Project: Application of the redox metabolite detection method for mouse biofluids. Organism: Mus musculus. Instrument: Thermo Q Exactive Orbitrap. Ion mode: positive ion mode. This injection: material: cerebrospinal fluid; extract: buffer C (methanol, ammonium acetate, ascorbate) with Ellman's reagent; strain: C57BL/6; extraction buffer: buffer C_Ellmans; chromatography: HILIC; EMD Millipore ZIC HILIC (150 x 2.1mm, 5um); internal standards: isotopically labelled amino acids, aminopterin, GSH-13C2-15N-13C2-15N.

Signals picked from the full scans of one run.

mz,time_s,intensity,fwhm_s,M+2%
118.068,105,2.6e4,15,-
89.107,105,2.4e4,11,-
233.174,106,3.4e4,102,-
702.211,108,5.2e4,8,-
628.193,108,4.5e4,9,-
776.230,108,4.4e4,8,-
489.359,108,4.3e4,242,-
169.086,108,2.4e4,33,-
484.948,109,5.5e4,21,-
554.175,109,4.7e4,6,-
703.212,109,4.1e4,6,-
445.119,109,4.0e4,21,-
220.177,109,2.6e4,24,-
107.070,109,2.5e4,24,-
371.101,111,7.3e4,10,-
223.063,111,4.9e4,22,-
297.082,111,4.5e4,7,-
312.228,111,3.0e4,21,-
419.104,112,1.1e5,6,-
530.071,112,6.3e4,10,-
413.340,112,6.3e4,10,-
449.293,112,4.2e4,102,-
400.253,112,3.8e4,89,-
534.012,112,3.5e4,7,-
461.272,112,3.3e4,9,-
465.343,114,1.0e5,13,-
494.938,114,6.8e4,7,-
483.309,114,6.6e4,9,-
908.950,114,5.7e4,7,-
392.253,114,5.6e4,10,-
438.971,114,5.1e4,7,-
506.415,114,3.7e4,9,-
138.091,114,3.1e4,9,-
118.086,114,2.5e4,10,-
427.246,115,5.1e4,9,-
427.007,115,4.6e4,6,-
833.239,115,3.5e4,16,-
143.107,115,3.0e4,25,-
448.950,117,1.2e5,9,-
758.220,117,8.7e4,27,58
464.948,117,8.1e4,7,-
378.968,117,8.1e4,12,-
332.148,117,7.6e4,12,-
479.322,117,5.0e4,6,-
437.311,117,4.8e4,9,-
243.122,117,4.6e4,9,-
505.038,117,4.0e4,10,-
358.295,117,3.8e4,7,-
864.944,117,3.7e4,7,-
299.161,117,3.6e4,6,-
355.284,117,3.1e4,12,-
432.387,117,2.3e4,9,-
287.148,118,1.1e5,10,-
315.122,118,1.1e5,12,-
567.003,118,9.2e4,10,-
374.062,118,8.4e4,37,-
505.411,118,8.0e4,15,-
388.211,118,6.6e4,15,-
571.959,118,6.5e4,9,-
311.184,118,6.3e4,7,-
595.035,118,5.7e4,7,-
842.963,118,5.5e4,6,-
376.234,118,4.2e4,13,-
260.149,118,3.5e4,9,-
900.941,118,3.4e4,10,-
516.056,118,3.3e4,6,-
294.263,118,2.9e4,10,-
469.084,120,8.6e4,9,-
356.242,120,8.3e4,10,-
395.036,120,6.8e4,9,-
424.026,120,6.5e4,6,-
484.084,120,5.6e4,12,-
382.294,120,5.0e4,9,-
442.236,120,4.9e4,7,-
249.206,120,4.3e4,21,-
177.055,120,3.9e4,27,-
253.179,120,3.8e4,116,-
397.178,120,3.8e4,6,-
330.263,120,3.7e4,7,-
288.180,120,3.7e4,9,-
333.090,120,3.5e4,7,-
284.221,120,3.1e4,9,-
682.596,120,3.0e4,7,-
392.227,120,2.9e4,9,-
639.015,121,9.4e4,12,-
233.174,121,5.5e4,7,-
332.279,121,4.2e4,15,-
225.148,121,3.5e4,15,-
236.222,123,1.1e5,15,-
624.999,123,3.8e4,8,-
225.196,123,3.5e4,9,-
139.075,123,3.1e4,36,-
508.966,123,2.9e4,8,-
239.127,124,6.9e4,12,-
301.284,124,6.6e4,9,-
173.153,124,6.5e4,14,-
115.112,124,6.3e4,28,-
208.190,124,5.6e4,20,-
321.018,124,5.3e4,8,-
259.237,124,5.2e4,21,-
308.206,124,4.9e4,12,-
444.308,124,4.4e4,60,-
396.274,124,4.2e4,13,-
109.101,124,3.5e4,13,-
223.169,124,3.2e4,6,-
324.201,124,2.8e4,8,-
74.094,126,1.2e5,8,-
309.227,126,8.2e4,21,-
217.107,126,6.6e4,12,-
74.080,126,5.7e4,19,-
280.175,126,5.5e4,8,-
263.148,126,3.9e4,8,-
588.446,126,3.1e4,47,-
293.195,126,2.8e4,15,-
458.231,129,5.1e4,6,-
797.739,129,3.8e4,26,-
235.090,130,1.1e5,14,-
220.133,130,1.1e5,7,-
242.174,130,6.7e4,14,-
165.046,130,6.7e4,14,-
211.169,130,6.7e4,35,-
832.239,130,5.5e4,31,-
280.104,130,5.0e4,41,-
296.242,130,4.8e4,27,-
107.070,130,4.7e4,106,-
621.438,130,4.1e4,164,-
164.107,130,3.9e4,6,-
285.200,130,3.7e4,104,-
244.932,130,3.6e4,9,-
252.217,130,3.4e4,11,-
178.131,130,2.9e4,15,-
432.237,130,2.9e4,50,-
166.042,132,1.1e5,18,-
115.054,132,1.0e5,14,-
520.332,132,9.7e4,9,-
152.026,132,8.9e4,15,-
128.062,132,7.7e4,10,-
564.358,132,6.7e4,7,-
116.062,132,5.1e4,14,-
239.996,132,4.9e4,10,-
252.078,132,4.9e4,8,-
400.305,132,4.3e4,116,-
182.062,132,4.3e4,10,-
163.031,133,1.2e5,15,-
380.036,133,1.1e5,9,-
144.927,133,8.1e4,17,-
272.258,133,6.7e4,20,-
839.785,133,4.4e4,19,-
257.222,133,4.2e4,14,-
809.740,133,3.9e4,131,-
91.054,133,3.8e4,17,-
510.311,133,3.7e4,15,-
165.028,133,3.5e4,10,-
75.102,133,3.5e4,15,-
792.704,133,3.3e4,21,-
234.918,133,3.2e4,7,-
206.067,133,3.1e4,14,-
332.999,133,3.1e4,11,-
476.306,135,1.2e5,10,-
437.345,135,9.8e4,150,-
189.046,135,8.3e4,18,-
165.010,135,6.9e4,14,-
198.185,135,5.7e4,15,-
238.141,135,5.2e4,10,-
252.123,135,5.1e4,122,-
892.830,135,5.1e4,11,-
234.149,135,5.0e4,14,-
616.477,135,4.9e4,23,-
358.201,135,4.4e4,150,-
441.053,135,4.3e4,8,-
460.311,135,3.9e4,9,-
168.039,135,3.7e4,10,-
450.368,135,3.3e4,12,-
200.201,135,2.8e4,14,-
195.076,136,5.8e4,8,-
459.067,136,4.8e4,7,-
97.991,136,3.8e4,81,-
289.273,136,3.7e4,21,-
880.826,136,3.4e4,21,-
865.801,136,3.4e4,12,-
165.113,136,2.7e4,8,-
343.295,138,8.6e4,14,-
202.216,138,5.9e4,8,-
225.081,138,5.5e4,8,-
601.522,138,4.9e4,12,-
712.643,138,4.3e4,79,-
243.206,138,4.0e4,12,-
236.047,138,3.7e4,6,-
782.720,138,3.5e4,11,-
319.284,138,3.2e4,17,-
422.337,138,3.2e4,39,-
206.073,139,1.1e5,12,-
193.143,139,1.1e5,17,-
172.133,139,1.1e5,46,-
275.232,139,8.6e4,8,-
224.065,139,7.2e4,11,-
416.285,139,6.9e4,8,-
580.322,139,5.6e4,208,-
324.144,139,5.3e4,9,-
122.096,139,5.1e4,21,-
